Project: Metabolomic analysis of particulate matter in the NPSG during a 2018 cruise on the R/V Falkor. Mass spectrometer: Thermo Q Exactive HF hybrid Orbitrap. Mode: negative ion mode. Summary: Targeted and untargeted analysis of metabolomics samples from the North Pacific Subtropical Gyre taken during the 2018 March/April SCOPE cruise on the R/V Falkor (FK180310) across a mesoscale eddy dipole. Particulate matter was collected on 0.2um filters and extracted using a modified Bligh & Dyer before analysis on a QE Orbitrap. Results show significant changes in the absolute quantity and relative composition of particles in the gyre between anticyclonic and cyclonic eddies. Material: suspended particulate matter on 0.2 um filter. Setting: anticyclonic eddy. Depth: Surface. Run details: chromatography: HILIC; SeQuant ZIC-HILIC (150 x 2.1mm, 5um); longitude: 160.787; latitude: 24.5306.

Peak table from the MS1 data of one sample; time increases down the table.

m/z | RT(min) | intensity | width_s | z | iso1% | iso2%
257.734 | 7.93 | 3.9e5 | 13 | - | - | -
259.732 | 7.93 | 3.5e5 | 13 | - | - | -
180.066 | 7.93 | 1.5e5 | 25 | - | - | -
60.869 | 7.94 | 5.5e5 | 5 | - | - | -
220.767 | 7.94 | 2.6e5 | 41 | - | - | -
61.027 | 7.94 | 2.3e5 | 21 | - | - | -
221.895 | 7.94 | 1.8e5 | 51 | - | - | -
261.729 | 7.94 | 1.7e5 | 15 | - | - | -
155.071 | 7.94 | 1.6e5 | 8 | - | - | -
284.268 | 7.94 | 1.5e5 | 15 | - | - | -
165.019 | 7.94 | 1.1e5 | 26 | - | - | -
226.761 | 7.94 | 1.0e5 | 13 | - | - | -
74.024 | 7.96 | 1.5e5 | 11 | - | - | -
255.736 | 7.96 | 1.3e5 | 13 | - | - | -
61.010 | 7.96 | 1.2e5 | 11 | - | - | -
211.786 | 7.96 | 1.1e5 | 24 | - | - | -
176.817 | 7.99 | 3.6e5 | 20 | - | - | -
180.812 | 7.99 | 2.6e5 | 15 | - | - | -
123.901 | 7.99 | 1.9e5 | 24 | - | - | -
149.994 | 7.99 | 1.5e5 | 21 | - | - | -
84.008 | 7.99 | 1.4e5 | 29 | - | - | -
60.974 | 7.99 | 1.2e5 | 5 | - | - | -
60.870 | 8.00 | 4.8e5 | 10 | - | - | -
215.781 | 8.00 | 1.5e5 | 18 | - | - | -
218.896 | 8.00 | 1.1e5 | 17 | - | - | -
137.939 | 8.00 | 9.5e4 | 5 | - | - | -
103.039 | 8.02 | 1.2e5 | 15 | - | - | -
303.145 | 8.02 | 9.9e4 | 11 | - | - | -
178.815 | 8.03 | 5.4e5 | 21 | - | - | -
335.171 | 8.03 | 1.1e5 | 13 | - | - | -
160.842 | 8.06 | 5.1e5 | 51 | - | - | -
134.894 | 8.06 | 2.2e5 | 29 | - | - | -
118.040 | 8.08 | 2.9e5 | 14 | - | - | -
131.035 | 8.08 | 2.8e5 | 6 | - | - | -
263.740 | 8.08 | 1.6e5 | 18 | - | - | -
235.119 | 8.10 | 8.6e4 | 6 | - | - | -
166.927 | 8.10 | 7.7e4 | 8 | - | - | -
213.784 | 8.11 | 2.0e5 | 19 | - | - | -
61.036 | 8.11 | 1.7e5 | 26 | - | - | -
229.108 | 8.11 | 1.1e5 | 10 | - | - | -
60.870 | 8.13 | 4.0e5 | 12 | - | - | -
177.869 | 8.13 | 9.8e4 | 18 | - | - | -
241.108 | 8.13 | 7.0e4 | 13 | - | - | -
60.967 | 8.14 | 5.3e5 | 12 | - | - | -
374.869 | 8.14 | 1.6e5 | 15 | - | - | -
193.071 | 8.14 | 1.1e5 | 15 | - | - | -
100.039 | 8.14 | 1.0e5 | 9 | - | - | -
256.236 | 8.14 | 1.0e5 | 15 | - | - | -
150.950 | 8.16 | 1.9e5 | 38 | - | - | -
152.947 | 8.16 | 1.5e5 | 33 | - | - | -
103.039 | 8.16 | 9.3e4 | 17 | - | - | -
137.940 | 8.16 | 8.4e4 | 31 | - | - | -
135.970 | 8.17 | 1.7e5 | 30 | - | - | -
136.891 | 8.17 | 1.2e5 | 14 | - | - | -
275.150 | 8.17 | 6.9e4 | 5 | - | - | -
110.933 | 8.19 | 1.0e5 | 43 | - | - | -
222.784 | 8.20 | 4.5e5 | 16 | - | - | -
136.877 | 8.20 | 1.7e5 | 42 | - | - | -
128.900 | 8.20 | 1.3e5 | 7 | - | - | -
356.858 | 8.20 | 1.1e5 | 22 | - | - | -
191.056 | 8.20 | 7.2e4 | 14 | - | - | -
257.103 | 8.20 | 6.6e4 | 14 | - | - | -
120.056 | 8.22 | 3.6e5 | 4 | - | - | -
131.035 | 8.22 | 3.4e5 | 4 | - | - | -
121.051 | 8.22 | 3.0e5 | 13 | - | - | -
157.051 | 8.22 | 2.8e5 | 7 | - | - | -
171.067 | 8.22 | 2.7e5 | 5 | - | - | -
138.874 | 8.22 | 2.1e5 | 24 | - | - | -
155.001 | 8.22 | 1.5e5 | 40 | - | - | -
376.867 | 8.22 | 1.5e5 | 23 | - | - | -
90.009 | 8.22 | 1.2e5 | 16 | - | - | -
202.073 | 8.22 | 1.0e5 | 14 | - | - | -
128.034 | 8.22 | 9.7e4 | 25 | - | - | -
158.870 | 8.22 | 8.3e4 | 15 | - | - | -
169.833 | 8.23 | 3.2e5 | 35 | - | - | -
177.837 | 8.23 | 2.4e5 | 19 | - | - | -
156.872 | 8.23 | 1.5e5 | 24 | - | - | -
250.796 | 8.23 | 8.0e4 | 13 | - | - | -
232.830 | 8.23 | 7.3e4 | 10 | - | - | -
172.957 | 8.23 | 6.9e4 | 18 | - | - | -
217.072 | 8.23 | 6.5e4 | 10 | - | - | -
96.056 | 8.25 | 6.5e4 | 18 | - | - | -
154.875 | 8.26 | 1.8e5 | 19 | - | - | -
252.793 | 8.26 | 1.1e5 | 9 | - | - | -
60.016 | 8.26 | 9.4e4 | 12 | - | - | -
178.833 | 8.28 | 4.6e5 | 27 | - | - | -
61.010 | 8.29 | 1.1e5 | 19 | - | - | -
273.098 | 8.29 | 7.8e4 | 7 | - | - | -
152.926 | 8.29 | 5.7e4 | 6 | - | - | -
117.055 | 8.29 | 5.2e4 | 12 | - | - | -
167.836 | 8.31 | 2.8e5 | 26 | - | - | -
358.856 | 8.31 | 1.1e5 | 14 | - | - | -
101.023 | 8.31 | 9.0e4 | 45 | - | - | -
71.013 | 8.31 | 8.8e4 | 13 | - | - | -
165.077 | 8.31 | 7.3e4 | 7 | - | - | -
69.008 | 8.31 | 6.3e4 | 7 | - | - | -
270.759 | 8.32 | 3.1e5 | 15 | 1 | 24 | 56
60.870 | 8.32 | 2.9e5 | 4 | - | - | -
74.961 | 8.32 | 1.2e5 | 16 | - | - | -
266.765 | 8.32 | 1.2e5 | 13 | - | - | -
